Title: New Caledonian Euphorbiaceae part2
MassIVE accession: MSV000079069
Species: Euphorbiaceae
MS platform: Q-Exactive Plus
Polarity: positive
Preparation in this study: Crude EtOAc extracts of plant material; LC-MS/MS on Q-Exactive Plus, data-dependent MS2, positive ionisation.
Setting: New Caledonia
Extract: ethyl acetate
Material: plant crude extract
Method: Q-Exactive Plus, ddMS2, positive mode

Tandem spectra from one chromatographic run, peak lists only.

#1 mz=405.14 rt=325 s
mz:231.941 ab:4; mz:213.931 ab:12; mz:211.099 ab:7; mz:173.047 ab:6; mz:161.010 ab:4; mz:155.995 ab:9; mz:155.036 ab:11; mz:145.015 ab:17; mz:143.000 ab:10; mz:133.975 ab:20; mz:131.000 ab:4; mz:128.001 ab:6; mz:115.964 ab:100; mz:65.894 ab:4

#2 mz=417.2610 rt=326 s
mz:385.233 ab:10; mz:383.256 ab:19; mz:367.224 ab:3; mz:352.845 ab:3; mz:218.124 ab:5; mz:217.120 ab:100; mz:168.980 ab:3; mz:119.085 ab:3; mz:98.097 ab:6; mz:88.041 ab:2; mz:64.887 ab:20

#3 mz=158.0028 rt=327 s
mz:135.945 ab:6; mz:133.975 ab:7; mz:128.951 ab:10; mz:125.003 ab:100; mz:117.960 ab:28; mz:115.964 ab:41; mz:106.992 ab:91; mz:102.092 ab:6; mz:97.008 ab:31; mz:92.948 ab:5; mz:78.997 ab:17; mz:76.933 ab:9; mz:74.938 ab:17; mz:55.935 ab:9

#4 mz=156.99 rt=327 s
mz:133.975 ab:17; mz:125.003 ab:48; mz:115.964 ab:100; mz:106.992 ab:44; mz:97.008 ab:15; mz:92.948 ab:10; mz:78.997 ab:8; mz:74.938 ab:31

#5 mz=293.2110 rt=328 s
mz:293.211 ab:21; mz:219.174 ab:100; mz:133.101 ab:21; mz:131.085 ab:19; mz:121.102 ab:21; mz:119.086 ab:24; mz:107.086 ab:31; mz:105.070 ab:22; mz:95.086 ab:32; mz:93.070 ab:31; mz:81.070 ab:48; mz:79.055 ab:20; mz:67.055 ab:26; mz:57.034 ab:22

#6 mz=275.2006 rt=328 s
mz:275.200 ab:86; mz:219.174 ab:45; mz:147.117 ab:63; mz:145.101 ab:32; mz:133.101 ab:100; mz:131.086 ab:27; mz:119.086 ab:74; mz:107.086 ab:28; mz:105.070 ab:85; mz:95.086 ab:34; mz:93.070 ab:36; mz:91.054 ab:49; mz:81.070 ab:45; mz:67.055 ab:26

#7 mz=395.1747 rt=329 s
mz:312.120 ab:4; mz:311.117 ab:52; mz:182.154 ab:14; mz:98.097 ab:100

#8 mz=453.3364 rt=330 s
mz:233.153 ab:100; mz:189.163 ab:17; mz:187.148 ab:15; mz:173.132 ab:47; mz:159.117 ab:24; mz:147.117 ab:30; mz:145.101 ab:17; mz:133.101 ab:18; mz:121.101 ab:31; mz:119.085 ab:18; mz:109.102 ab:22; mz:107.086 ab:22; mz:95.086 ab:62; mz:81.070 ab:15

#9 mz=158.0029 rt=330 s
mz:135.970 ab:5; mz:133.975 ab:8; mz:128.951 ab:10; mz:125.003 ab:100; mz:117.960 ab:30; mz:115.964 ab:48; mz:106.992 ab:94; mz:102.092 ab:5; mz:97.008 ab:31; mz:92.948 ab:6; mz:78.997 ab:18; mz:76.933 ab:11; mz:74.938 ab:18; mz:55.935 ab:8

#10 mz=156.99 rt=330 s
mz:133.975 ab:16; mz:125.003 ab:46; mz:116.973 ab:2; mz:115.964 ab:100; mz:106.992 ab:46; mz:97.008 ab:14; mz:92.948 ab:9; mz:78.997 ab:8; mz:74.938 ab:30

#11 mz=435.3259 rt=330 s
mz:229.159 ab:56; mz:215.143 ab:45; mz:201.164 ab:48; mz:173.132 ab:71; mz:159.117 ab:57; mz:147.117 ab:60; mz:145.101 ab:45; mz:133.101 ab:53; mz:121.101 ab:68; mz:119.086 ab:52; mz:109.101 ab:48; mz:107.086 ab:50; mz:105.070 ab:50; mz:95.086 ab:100

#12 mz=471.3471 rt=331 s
mz:233.154 ab:100; mz:189.163 ab:14; mz:173.132 ab:33; mz:159.117 ab:17; mz:147.117 ab:25; mz:135.117 ab:17; mz:133.101 ab:20; mz:125.096 ab:16; mz:121.101 ab:30; mz:119.085 ab:15; mz:109.101 ab:17; mz:107.086 ab:18; mz:99.081 ab:18; mz:95.086 ab:19

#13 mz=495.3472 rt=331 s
mz:233.154 ab:44; mz:229.159 ab:100; mz:203.143 ab:71; mz:173.132 ab:59; mz:159.117 ab:42; mz:147.117 ab:55; mz:145.101 ab:43; mz:133.101 ab:54; mz:121.101 ab:48; mz:119.086 ab:50; mz:107.086 ab:53; mz:95.086 ab:64; mz:81.070 ab:45; mz:64.043 ab:41

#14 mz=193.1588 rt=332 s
mz:193.159 ab:86; mz:175.148 ab:66; mz:137.096 ab:25; mz:135.117 ab:68; mz:133.101 ab:28; mz:123.117 ab:34; mz:119.086 ab:31; mz:109.101 ab:23; mz:109.065 ab:100; mz:107.086 ab:43; mz:95.086 ab:29; mz:95.050 ab:35; mz:93.070 ab:33; mz:69.071 ab:28

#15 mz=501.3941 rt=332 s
mz:285.221 ab:14; mz:227.179 ab:19; mz:163.112 ab:100; mz:149.133 ab:29; mz:135.117 ab:72; mz:133.101 ab:14; mz:123.117 ab:76; mz:121.101 ab:37; mz:119.086 ab:15; mz:109.102 ab:23; mz:107.086 ab:34; mz:95.086 ab:31; mz:93.070 ab:15; mz:81.070 ab:19

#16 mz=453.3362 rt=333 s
mz:233.153 ab:100; mz:229.159 ab:17; mz:189.164 ab:17; mz:173.132 ab:47; mz:159.117 ab:24; mz:147.117 ab:32; mz:145.101 ab:18; mz:135.117 ab:19; mz:133.101 ab:23; mz:121.101 ab:40; mz:119.085 ab:22; mz:109.101 ab:27; mz:107.086 ab:22; mz:95.086 ab:62

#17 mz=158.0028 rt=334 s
mz:135.970 ab:5; mz:133.975 ab:9; mz:128.951 ab:10; mz:125.003 ab:100; mz:117.960 ab:31; mz:115.964 ab:47; mz:106.992 ab:94; mz:102.092 ab:7; mz:97.008 ab:29; mz:92.948 ab:6; mz:78.997 ab:17; mz:76.933 ab:10; mz:74.938 ab:19; mz:55.935 ab:8

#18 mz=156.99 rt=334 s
mz:133.975 ab:17; mz:125.003 ab:44; mz:116.973 ab:2; mz:115.964 ab:100; mz:106.992 ab:40; mz:97.008 ab:13; mz:92.948 ab:10; mz:78.998 ab:7; mz:74.938 ab:31

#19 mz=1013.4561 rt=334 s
mz:1013.455 ab:25; mz:809.269 ab:16; mz:807.252 ab:20; mz:783.376 ab:10; mz:638.321 ab:16; mz:637.319 ab:92; mz:579.189 ab:7; mz:577.172 ab:8; mz:434.135 ab:8; mz:433.131 ab:100; mz:431.115 ab:68; mz:399.126 ab:30; mz:373.111 ab:18; mz:193.047 ab:9

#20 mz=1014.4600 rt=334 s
mz:1014.459 ab:16; mz:810.271 ab:8; mz:809.267 ab:14; mz:808.255 ab:8; mz:807.252 ab:15; mz:638.323 ab:40; mz:637.319 ab:75; mz:434.134 ab:22; mz:433.131 ab:100; mz:432.119 ab:15; mz:431.115 ab:66; mz:399.126 ab:29; mz:373.110 ab:19; mz:193.047 ab:10

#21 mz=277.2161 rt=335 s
mz:277.216 ab:24; mz:149.132 ab:45; mz:135.117 ab:74; mz:133.101 ab:18; mz:121.101 ab:86; mz:119.086 ab:16; mz:109.101 ab:23; mz:107.086 ab:81; mz:95.086 ab:48; mz:93.070 ab:100; mz:81.070 ab:50; mz:79.055 ab:54; mz:69.070 ab:21; mz:67.055 ab:33

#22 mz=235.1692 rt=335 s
mz:235.169 ab:100; mz:219.138 ab:2; mz:180.110 ab:3; mz:179.107 ab:46; mz:123.045 ab:2; mz:95.086 ab:1; mz:93.070 ab:1; mz:81.070 ab:1; mz:57.071 ab:33

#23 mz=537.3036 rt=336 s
mz:537.303 ab:100; mz:517.846 ab:1; mz:467.394 ab:1; mz:375.253 ab:1; mz:301.200 ab:3; mz:259.080 ab:2; mz:203.053 ab:9; mz:185.042 ab:5; mz:63.924 ab:18; mz:63.920 ab:5

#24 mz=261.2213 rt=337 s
mz:243.211 ab:72; mz:203.180 ab:100; mz:187.148 ab:43; mz:173.132 ab:41; mz:147.117 ab:67; mz:135.117 ab:64; mz:121.102 ab:66; mz:119.086 ab:43; mz:109.101 ab:66; mz:107.086 ab:72; mz:95.086 ab:52; mz:93.070 ab:51; mz:81.070 ab:45; mz:69.070 ab:41

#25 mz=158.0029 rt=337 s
mz:135.970 ab:6; mz:133.975 ab:10; mz:128.951 ab:10; mz:125.003 ab:100; mz:117.960 ab:37; mz:115.964 ab:57; mz:106.992 ab:99; mz:102.092 ab:6; mz:97.008 ab:32; mz:92.948 ab:6; mz:78.998 ab:16; mz:76.934 ab:12; mz:74.938 ab:21; mz:55.935 ab:8

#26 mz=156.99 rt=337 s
mz:133.975 ab:17; mz:125.003 ab:42; mz:115.964 ab:100; mz:106.992 ab:41; mz:97.008 ab:13; mz:92.948 ab:11; mz:78.998 ab:8; mz:74.938 ab:32

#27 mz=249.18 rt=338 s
mz:226.928 ab:9; mz:203.881 ab:7; mz:194.126 ab:7; mz:193.122 ab:100; mz:137.060 ab:15; mz:133.101 ab:6; mz:64.001 ab:9; mz:63.997 ab:8; mz:57.071 ab:30

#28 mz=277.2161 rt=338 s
mz:277.215 ab:21; mz:149.132 ab:47; mz:135.117 ab:85; mz:121.101 ab:79; mz:119.086 ab:22; mz:109.101 ab:30; mz:107.086 ab:79; mz:95.086 ab:60; mz:93.070 ab:100; mz:81.070 ab:70; mz:79.055 ab:60; mz:69.070 ab:20; mz:67.055 ab:38; mz:63.997 ab:32

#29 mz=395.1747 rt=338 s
mz:395.173 ab:3; mz:312.119 ab:4; mz:311.117 ab:52; mz:294.090 ab:3; mz:182.154 ab:16; mz:99.100 ab:4; mz:98.097 ab:100; mz:85.065 ab:3; mz:81.070 ab:3; mz:57.070 ab:3

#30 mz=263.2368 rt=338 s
mz:263.236 ab:19; mz:220.906 ab:24; mz:133.101 ab:19; mz:123.117 ab:27; mz:121.101 ab:24; mz:109.101 ab:61; mz:107.086 ab:22; mz:95.086 ab:100; mz:93.070 ab:19; mz:83.086 ab:20; mz:81.070 ab:97; mz:69.071 ab:21; mz:67.055 ab:67; mz:57.070 ab:21

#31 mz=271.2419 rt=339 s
mz:271.242 ab:100; mz:215.179 ab:40; mz:201.164 ab:29; mz:175.148 ab:33; mz:163.148 ab:33; mz:161.132 ab:44; mz:159.117 ab:25; mz:149.133 ab:37; mz:147.117 ab:32; mz:121.101 ab:35; mz:109.101 ab:54; mz:107.086 ab:37; mz:95.086 ab:44; mz:81.070 ab:39

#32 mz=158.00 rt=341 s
mz:135.970 ab:7; mz:133.975 ab:10; mz:128.951 ab:10; mz:125.003 ab:100; mz:117.960 ab:40; mz:115.964 ab:63; mz:106.992 ab:100; mz:102.092 ab:8; mz:97.008 ab:32; mz:92.949 ab:8; mz:78.998 ab:19; mz:76.934 ab:13; mz:74.938 ab:23; mz:55.935 ab:9

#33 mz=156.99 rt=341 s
mz:133.975 ab:18; mz:125.003 ab:35; mz:115.964 ab:100; mz:106.992 ab:33; mz:97.008 ab:11; mz:92.949 ab:10; mz:78.998 ab:6; mz:74.938 ab:31

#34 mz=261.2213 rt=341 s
mz:261.221 ab:54; mz:243.211 ab:100; mz:161.133 ab:46; mz:147.116 ab:42; mz:145.101 ab:46; mz:135.117 ab:67; mz:133.101 ab:49; mz:121.101 ab:80; mz:119.086 ab:43; mz:109.102 ab:45; mz:107.086 ab:85; mz:95.086 ab:66; mz:93.070 ab:92; mz:81.070 ab:65

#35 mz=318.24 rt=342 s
mz:318.241 ab:61; mz:285.181 ab:4; mz:218.124 ab:37; mz:217.120 ab:100; mz:210.991 ab:4; mz:199.133 ab:4; mz:155.060 ab:5; mz:119.086 ab:4; mz:107.086 ab:7; mz:95.086 ab:5; mz:93.070 ab:4; mz:81.071 ab:6; mz:80.024 ab:4; mz:55.055 ab:4

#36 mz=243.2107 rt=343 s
mz:243.211 ab:100; mz:187.148 ab:29; mz:173.133 ab:37; mz:161.133 ab:37; mz:159.117 ab:26; mz:147.117 ab:27; mz:145.101 ab:29; mz:135.117 ab:20; mz:133.101 ab:24; mz:131.086 ab:23; mz:121.101 ab:24; mz:119.086 ab:20; mz:95.086 ab:20; mz:81.070 ab:19

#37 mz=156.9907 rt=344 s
mz:133.975 ab:16; mz:125.003 ab:32; mz:115.964 ab:100; mz:106.992 ab:29; mz:97.008 ab:10; mz:92.949 ab:10; mz:78.998 ab:5; mz:74.938 ab:30

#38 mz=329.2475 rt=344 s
mz:329.247 ab:65; mz:215.180 ab:64; mz:201.163 ab:39; mz:187.148 ab:32; mz:173.133 ab:37; mz:161.132 ab:33; mz:159.117 ab:100; mz:145.101 ab:48; mz:121.101 ab:55; mz:119.086 ab:36; mz:109.102 ab:39; mz:107.086 ab:52; mz:95.086 ab:55; mz:81.070 ab:78

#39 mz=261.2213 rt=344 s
mz:261.221 ab:64; mz:243.210 ab:64; mz:163.148 ab:41; mz:149.133 ab:55; mz:147.117 ab:34; mz:135.117 ab:80; mz:121.101 ab:86; mz:109.101 ab:34; mz:107.086 ab:90; mz:95.086 ab:68; mz:93.070 ab:100; mz:81.070 ab:79; mz:79.055 ab:61; mz:67.055 ab:48

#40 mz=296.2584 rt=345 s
mz:153.127 ab:100; mz:135.117 ab:57; mz:121.101 ab:45; mz:109.101 ab:59; mz:107.086 ab:45; mz:95.086 ab:78; mz:93.070 ab:41; mz:83.086 ab:51; mz:81.070 ab:73; mz:71.086 ab:24; mz:69.070 ab:85; mz:67.055 ab:65; mz:57.071 ab:62; mz:55.019 ab:25

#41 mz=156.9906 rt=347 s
mz:133.975 ab:17; mz:125.003 ab:32; mz:115.964 ab:100; mz:106.992 ab:29; mz:97.008 ab:9; mz:92.948 ab:11; mz:78.998 ab:6; mz:74.938 ab:30

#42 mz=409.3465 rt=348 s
mz:205.159 ab:57; mz:203.179 ab:100; mz:189.164 ab:38; mz:177.164 ab:76; mz:175.148 ab:45; mz:163.148 ab:41; mz:149.132 ab:69; mz:147.116 ab:29; mz:133.101 ab:29; mz:121.101 ab:49; mz:109.101 ab:45; mz:107.086 ab:60; mz:95.086 ab:74; mz:81.070 ab:32

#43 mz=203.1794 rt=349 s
mz:203.179 ab:100; mz:175.148 ab:14; mz:161.132 ab:30; mz:147.117 ab:92; mz:133.101 ab:56; mz:121.101 ab:21; mz:119.086 ab:41; mz:109.101 ab:46; mz:107.086 ab:23; mz:105.070 ab:65; mz:95.086 ab:51; mz:84.960 ab:37; mz:81.070 ab:29; mz:69.070 ab:12

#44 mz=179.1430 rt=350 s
mz:179.143 ab:89; mz:161.132 ab:38; mz:155.975 ab:61; mz:133.101 ab:42; mz:119.086 ab:48; mz:105.070 ab:39; mz:97.065 ab:47; mz:95.086 ab:89; mz:93.070 ab:53; mz:91.055 ab:51; mz:83.050 ab:36; mz:81.070 ab:100; mz:79.055 ab:64; mz:67.055 ab:81

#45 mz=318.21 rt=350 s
mz:318.211 ab:100; mz:225.157 ab:77; mz:216.153 ab:38; mz:210.989 ab:50; mz:157.102 ab:36; mz:133.101 ab:49; mz:107.085 ab:32; mz:97.991 ab:50; mz:89.060 ab:45; mz:81.070 ab:48; mz:69.070 ab:32; mz:60.045 ab:38; mz:56.965 ab:59; mz:55.951 ab:33

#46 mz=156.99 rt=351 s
mz:133.975 ab:16; mz:125.003 ab:29; mz:115.964 ab:100; mz:106.992 ab:28; mz:97.008 ab:8; mz:92.948 ab:9; mz:78.998 ab:5; mz:74.938 ab:30

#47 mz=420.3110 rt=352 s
mz:160.097 ab:9; mz:143.090 ab:2; mz:142.086 ab:75; mz:114.092 ab:8; mz:97.084 ab:3; mz:96.081 ab:100; mz:95.086 ab:3; mz:74.024 ab:3; mz:69.070 ab:14; mz:55.055 ab:12

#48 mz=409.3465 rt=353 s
mz:205.159 ab:79; mz:203.179 ab:30; mz:189.163 ab:21; mz:187.148 ab:24; mz:177.164 ab:77; mz:175.148 ab:32; mz:149.132 ab:31; mz:135.117 ab:24; mz:133.101 ab:26; mz:121.101 ab:41; mz:109.101 ab:42; mz:107.086 ab:100; mz:95.086 ab:79; mz:81.070 ab:23

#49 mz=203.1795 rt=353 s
mz:203.179 ab:100; mz:175.148 ab:8; mz:162.974 ab:8; mz:161.132 ab:22; mz:147.117 ab:51; mz:133.101 ab:44; mz:121.101 ab:17; mz:119.086 ab:25; mz:109.101 ab:32; mz:107.086 ab:28; mz:105.070 ab:21; mz:95.086 ab:48; mz:84.960 ab:28; mz:81.070 ab:17

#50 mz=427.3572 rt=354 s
mz:203.179 ab:38; mz:175.148 ab:60; mz:163.148 ab:37; mz:161.132 ab:44; mz:149.132 ab:37; mz:147.117 ab:39; mz:135.117 ab:51; mz:133.101 ab:33; mz:121.101 ab:71; mz:119.086 ab:41; mz:109.101 ab:90; mz:107.086 ab:69; mz:95.086 ab:100; mz:81.070 ab:49

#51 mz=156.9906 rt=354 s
mz:133.975 ab:17; mz:125.003 ab:29; mz:115.964 ab:100; mz:106.992 ab:27; mz:97.008 ab:9; mz:92.948 ab:9; mz:78.997 ab:5; mz:74.938 ab:30

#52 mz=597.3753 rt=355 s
mz:597.375 ab:100; mz:538.358 ab:9; mz:537.354 ab:38; mz:477.335 ab:4; mz:93.070 ab:1

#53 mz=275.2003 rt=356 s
mz:275.200 ab:9; mz:192.146 ab:9; mz:191.143 ab:100; mz:181.122 ab:6; mz:173.132 ab:6; mz:171.117 ab:6; mz:147.117 ab:7; mz:135.080 ab:13; mz:123.080 ab:7; mz:121.101 ab:7; mz:111.081 ab:21; mz:95.086 ab:6; mz:93.070 ab:6; mz:69.070 ab:7

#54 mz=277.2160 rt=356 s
mz:277.216 ab:47; mz:151.112 ab:36; mz:133.101 ab:37; mz:121.101 ab:41; mz:107.086 ab:72; mz:105.070 ab:38; mz:95.086 ab:48; mz:95.049 ab:57; mz:93.070 ab:100; mz:81.070 ab:79; mz:81.034 ab:59; mz:79.055 ab:64; mz:69.070 ab:62; mz:67.055 ab:78

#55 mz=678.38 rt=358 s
mz:678.374 ab:68; mz:517.326 ab:4; mz:516.322 ab:53; mz:515.319 ab:100; mz:347.095 ab:5

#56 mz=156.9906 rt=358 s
mz:133.975 ab:17; mz:125.003 ab:25; mz:115.964 ab:100; mz:106.992 ab:24; mz:97.008 ab:7; mz:92.949 ab:9; mz:78.998 ab:5; mz:74.938 ab:31

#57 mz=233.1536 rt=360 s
mz:233.154 ab:100; mz:215.143 ab:19; mz:205.159 ab:16; mz:191.107 ab:16; mz:187.148 ab:38; mz:173.132 ab:27; mz:163.112 ab:21; mz:149.096 ab:15; mz:147.117 ab:26; mz:145.101 ab:40; mz:121.101 ab:17; mz:119.086 ab:14; mz:107.086 ab:20; mz:83.050 ab:49

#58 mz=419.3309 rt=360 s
mz:201.164 ab:100; mz:199.148 ab:87; mz:189.164 ab:59; mz:187.148 ab:48; mz:173.132 ab:53; mz:159.117 ab:86; mz:147.117 ab:48; mz:145.101 ab:65; mz:133.101 ab:57; mz:121.101 ab:64; mz:119.086 ab:43; mz:109.102 ab:52; mz:107.086 ab:54; mz:95.086 ab:51

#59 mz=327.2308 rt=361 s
mz:327.231 ab:17; mz:309.221 ab:17; mz:241.195 ab:14; mz:173.132 ab:26; mz:161.132 ab:100; mz:159.117 ab:20; mz:147.117 ab:15; mz:135.117 ab:9; mz:121.101 ab:10; mz:119.086 ab:9; mz:107.086 ab:14; mz:95.086 ab:9; mz:93.070 ab:10; mz:81.070 ab:12

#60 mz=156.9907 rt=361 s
mz:133.975 ab:18; mz:125.003 ab:21; mz:115.964 ab:100; mz:106.992 ab:21; mz:97.008 ab:7; mz:92.949 ab:9; mz:78.998 ab:3; mz:74.938 ab:31

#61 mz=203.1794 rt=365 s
mz:203.179 ab:100; mz:161.132 ab:29; mz:147.117 ab:76; mz:133.101 ab:46; mz:121.101 ab:18; mz:119.086 ab:40; mz:116.952 ab:11; mz:109.101 ab:41; mz:107.086 ab:23; mz:105.070 ab:32; mz:95.086 ab:56; mz:84.960 ab:43; mz:81.070 ab:27; mz:69.070 ab:11

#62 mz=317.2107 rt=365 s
mz:317.211 ab:100; mz:299.199 ab:7; mz:275.165 ab:10; mz:257.153 ab:23; mz:233.117 ab:12; mz:221.118 ab:6; mz:215.107 ab:8; mz:201.090 ab:6; mz:180.074 ab:8; mz:179.070 ab:100; mz:161.059 ab:10; mz:123.117 ab:20; mz:109.102 ab:7; mz:95.086 ab:6

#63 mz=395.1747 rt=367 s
mz:395.174 ab:2; mz:312.120 ab:4; mz:311.117 ab:52; mz:294.090 ab:2; mz:182.154 ab:16; mz:99.100 ab:4; mz:98.097 ab:100; mz:96.081 ab:3; mz:65.920 ab:2

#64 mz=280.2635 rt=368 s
mz:245.226 ab:35; mz:135.117 ab:22; mz:123.117 ab:23; mz:109.101 ab:65; mz:107.086 ab:29; mz:97.102 ab:33; mz:95.086 ab:100; mz:93.070 ab:27; mz:83.086 ab:47; mz:81.070 ab:88; mz:69.070 ab:62; mz:67.055 ab:58; mz:57.071 ab:32; mz:55.055 ab:24

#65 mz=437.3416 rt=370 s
mz:269.190 ab:71; mz:183.117 ab:39; mz:159.117 ab:40; mz:157.101 ab:41; mz:145.101 ab:49; mz:131.086 ab:43; mz:127.112 ab:96; mz:123.117 ab:50; mz:123.081 ab:56; mz:121.101 ab:73; mz:109.101 ab:66; mz:107.086 ab:72; mz:95.086 ab:100; mz:71.050 ab:59

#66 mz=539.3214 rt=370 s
mz:539.316 ab:100; mz:373.015 ab:1; mz:320.875 ab:1; mz:208.911 ab:1; mz:185.148 ab:1; mz:185.042 ab:3; mz:121.101 ab:2; mz:114.092 ab:1; mz:109.101 ab:1; mz:95.086 ab:1; mz:81.070 ab:2; mz:67.055 ab:1

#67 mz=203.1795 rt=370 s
mz:203.179 ab:100; mz:175.148 ab:11; mz:161.132 ab:19; mz:147.117 ab:45; mz:133.101 ab:22; mz:123.117 ab:8; mz:121.101 ab:16; mz:119.086 ab:20; mz:109.101 ab:40; mz:107.086 ab:33; mz:105.070 ab:19; mz:95.086 ab:57; mz:93.070 ab:15; mz:81.070 ab:19

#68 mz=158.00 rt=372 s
mz:135.970 ab:11; mz:133.975 ab:17; mz:128.951 ab:7; mz:125.003 ab:70; mz:117.960 ab:64; mz:115.964 ab:100; mz:106.992 ab:69; mz:102.092 ab:11; mz:97.008 ab:22; mz:94.944 ab:6; mz:92.948 ab:11; mz:78.998 ab:14; mz:76.933 ab:21; mz:74.938 ab:36

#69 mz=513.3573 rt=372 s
mz:233.153 ab:100; mz:191.143 ab:14; mz:173.132 ab:30; mz:161.132 ab:14; mz:159.117 ab:15; mz:147.117 ab:27; mz:145.101 ab:13; mz:121.101 ab:14; mz:119.086 ab:15; mz:111.080 ab:14; mz:107.086 ab:17; mz:95.086 ab:24; mz:93.070 ab:16; mz:81.071 ab:18

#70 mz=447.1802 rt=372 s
mz:297.112 ab:16; mz:293.117 ab:10; mz:278.092 ab:4; mz:265.122 ab:5; mz:265.086 ab:10; mz:261.091 ab:5; mz:233.096 ab:6; mz:163.075 ab:5; mz:161.060 ab:13; mz:137.060 ab:8; mz:106.037 ab:4; mz:105.034 ab:100; mz:95.049 ab:3; mz:63.926 ab:3

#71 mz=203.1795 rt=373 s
mz:203.179 ab:100; mz:175.148 ab:12; mz:161.132 ab:23; mz:147.117 ab:54; mz:133.101 ab:29; mz:121.101 ab:18; mz:119.086 ab:23; mz:109.101 ab:40; mz:107.086 ab:35; mz:105.070 ab:28; mz:95.086 ab:54; mz:93.070 ab:16; mz:84.960 ab:27; mz:81.070 ab:21

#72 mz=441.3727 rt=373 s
mz:340.321 ab:54; mz:283.263 ab:63; mz:201.164 ab:37; mz:159.117 ab:42; mz:147.117 ab:38; mz:135.116 ab:41; mz:133.101 ab:44; mz:123.117 ab:57; mz:121.101 ab:64; mz:119.086 ab:53; mz:109.101 ab:76; mz:107.086 ab:47; mz:95.086 ab:100; mz:81.070 ab:56

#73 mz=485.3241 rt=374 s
mz:485.322 ab:12; mz:454.289 ab:3; mz:393.119 ab:3; mz:385.234 ab:3; mz:322.278 ab:6; mz:321.275 ab:41; mz:217.799 ab:3; mz:188.041 ab:4; mz:187.036 ab:100; mz:150.031 ab:3; mz:133.101 ab:3; mz:105.070 ab:3; mz:95.085 ab:3; mz:89.061 ab:3

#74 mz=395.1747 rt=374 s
mz:395.174 ab:2; mz:339.086 ab:3; mz:312.120 ab:4; mz:311.117 ab:53; mz:294.091 ab:2; mz:273.039 ab:3; mz:182.154 ab:17; mz:99.100 ab:2; mz:98.097 ab:100; mz:96.081 ab:4; mz:85.065 ab:2; mz:81.070 ab:2; mz:69.071 ab:2; mz:57.070 ab:3

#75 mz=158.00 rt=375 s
mz:135.970 ab:11; mz:133.975 ab:19; mz:128.951 ab:6; mz:125.003 ab:66; mz:117.960 ab:62; mz:115.964 ab:100; mz:106.992 ab:65; mz:102.092 ab:12; mz:97.008 ab:20; mz:94.944 ab:6; mz:92.948 ab:11; mz:78.997 ab:12; mz:76.933 ab:19; mz:74.938 ab:38

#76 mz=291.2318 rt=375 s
mz:149.132 ab:51; mz:147.117 ab:22; mz:135.117 ab:92; mz:133.101 ab:25; mz:121.101 ab:88; mz:119.086 ab:21; mz:109.101 ab:24; mz:107.086 ab:75; mz:95.086 ab:37; mz:93.070 ab:100; mz:81.070 ab:50; mz:79.055 ab:53; mz:69.070 ab:18; mz:67.055 ab:40

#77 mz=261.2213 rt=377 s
mz:243.210 ab:49; mz:203.179 ab:100; mz:187.148 ab:36; mz:161.132 ab:33; mz:147.117 ab:59; mz:145.101 ab:30; mz:133.101 ab:53; mz:121.101 ab:46; mz:119.086 ab:35; mz:109.101 ab:42; mz:107.086 ab:44; mz:95.086 ab:48; mz:93.070 ab:67; mz:81.070 ab:30

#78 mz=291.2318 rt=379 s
mz:149.132 ab:38; mz:135.117 ab:67; mz:133.101 ab:25; mz:121.101 ab:62; mz:119.086 ab:15; mz:109.101 ab:24; mz:107.086 ab:68; mz:95.086 ab:39; mz:93.070 ab:100; mz:81.070 ab:44; mz:79.055 ab:43; mz:69.070 ab:18; mz:67.055 ab:33; mz:65.093 ab:15

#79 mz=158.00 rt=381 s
mz:135.970 ab:10; mz:133.975 ab:17; mz:128.951 ab:5; mz:125.003 ab:50; mz:117.960 ab:67; mz:115.964 ab:100; mz:106.992 ab:46; mz:102.092 ab:11; mz:97.008 ab:16; mz:94.944 ab:7; mz:92.948 ab:13; mz:78.998 ab:7; mz:76.933 ab:22; mz:74.938 ab:38

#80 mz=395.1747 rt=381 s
mz:312.120 ab:5; mz:311.117 ab:53; mz:182.154 ab:16; mz:133.101 ab:2; mz:121.101 ab:2; mz:99.100 ab:3; mz:98.097 ab:100; mz:96.081 ab:3; mz:95.086 ab:3; mz:85.065 ab:2; mz:81.070 ab:2; mz:65.011 ab:3

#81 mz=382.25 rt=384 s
mz:173.132 ab:38; mz:159.117 ab:36; mz:157.101 ab:32; mz:145.101 ab:100; mz:143.085 ab:35; mz:133.101 ab:52; mz:131.085 ab:40; mz:119.086 ab:59; mz:109.102 ab:42; mz:107.086 ab:51; mz:105.070 ab:43; mz:95.086 ab:37; mz:93.070 ab:41; mz:81.070 ab:88

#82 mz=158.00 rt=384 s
mz:135.970 ab:11; mz:133.975 ab:16; mz:128.951 ab:4; mz:125.003 ab:45; mz:117.960 ab:65; mz:115.964 ab:100; mz:106.992 ab:43; mz:102.092 ab:10; mz:97.008 ab:14; mz:94.944 ab:6; mz:92.948 ab:11; mz:78.997 ab:7; mz:76.933 ab:21; mz:74.938 ab:36

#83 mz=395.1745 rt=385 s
mz:353.101 ab:10; mz:341.101 ab:8; mz:339.086 ab:13; mz:321.077 ab:5; mz:312.121 ab:4; mz:311.117 ab:54; mz:182.154 ab:15; mz:109.101 ab:3; mz:99.100 ab:4; mz:98.097 ab:100; mz:96.081 ab:3; mz:95.086 ab:4; mz:81.070 ab:3; mz:57.070 ab:3

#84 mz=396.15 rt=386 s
mz:396.152 ab:100; mz:377.138 ab:13; mz:354.105 ab:22; mz:353.101 ab:52; mz:342.105 ab:16; mz:341.101 ab:41; mz:340.089 ab:26; mz:339.086 ab:66; mz:335.092 ab:9; mz:322.079 ab:13; mz:321.076 ab:33; mz:311.118 ab:15; mz:285.039 ab:17; mz:98.097 ab:40

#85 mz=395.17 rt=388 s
mz:377.137 ab:6; mz:353.102 ab:19; mz:341.102 ab:14; mz:340.090 ab:4; mz:339.086 ab:28; mz:335.090 ab:3; mz:321.075 ab:10; mz:312.120 ab:3; mz:311.117 ab:49; mz:285.039 ab:4; mz:182.154 ab:14; mz:99.100 ab:4; mz:98.097 ab:100; mz:57.070 ab:3

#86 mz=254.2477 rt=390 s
mz:219.211 ab:23; mz:135.117 ab:27; mz:121.101 ab:26; mz:114.091 ab:28; mz:111.117 ab:25; mz:107.086 ab:25; mz:100.076 ab:26; mz:97.102 ab:78; mz:95.086 ab:33; mz:83.086 ab:100; mz:81.070 ab:40; mz:71.086 ab:35; mz:69.070 ab:85; mz:57.071 ab:56

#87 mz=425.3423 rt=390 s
mz:161.132 ab:36; mz:159.117 ab:30; mz:149.133 ab:35; mz:135.117 ab:42; mz:133.101 ab:31; mz:123.117 ab:33; mz:121.101 ab:51; mz:119.086 ab:31; mz:109.101 ab:57; mz:107.086 ab:49; mz:105.070 ab:28; mz:95.086 ab:100; mz:93.070 ab:27; mz:81.070 ab:65

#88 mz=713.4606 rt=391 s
mz:662.318 ab:7; mz:440.794 ab:6; mz:422.084 ab:6; mz:313.212 ab:7; mz:297.181 ab:8; mz:277.142 ab:6; mz:245.150 ab:9; mz:229.120 ab:24; mz:177.089 ab:49; mz:119.086 ab:7; mz:109.102 ab:7; mz:95.086 ab:6; mz:94.978 ab:6; mz:63.928 ab:100

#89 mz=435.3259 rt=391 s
mz:435.325 ab:45; mz:201.163 ab:59; mz:189.164 ab:55; mz:173.132 ab:98; mz:159.117 ab:67; mz:147.117 ab:100; mz:145.101 ab:72; mz:133.101 ab:77; mz:121.101 ab:57; mz:119.086 ab:58; mz:109.101 ab:62; mz:107.086 ab:67; mz:95.086 ab:86; mz:69.070 ab:43

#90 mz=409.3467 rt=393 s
mz:409.346 ab:59; mz:255.210 ab:76; mz:241.195 ab:34; mz:229.195 ab:45; mz:215.179 ab:38; mz:203.179 ab:34; mz:189.164 ab:38; mz:177.164 ab:39; mz:163.148 ab:100; mz:149.132 ab:89; mz:135.117 ab:43; mz:107.086 ab:35; mz:95.086 ab:50; mz:81.070 ab:47

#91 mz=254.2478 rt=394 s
mz:135.117 ab:35; mz:121.101 ab:28; mz:114.092 ab:25; mz:109.102 ab:24; mz:107.086 ab:23; mz:100.076 ab:26; mz:97.102 ab:69; mz:95.086 ab:38; mz:83.086 ab:100; mz:81.070 ab:43; mz:71.086 ab:32; mz:69.070 ab:81; mz:57.071 ab:52; mz:55.055 ab:27
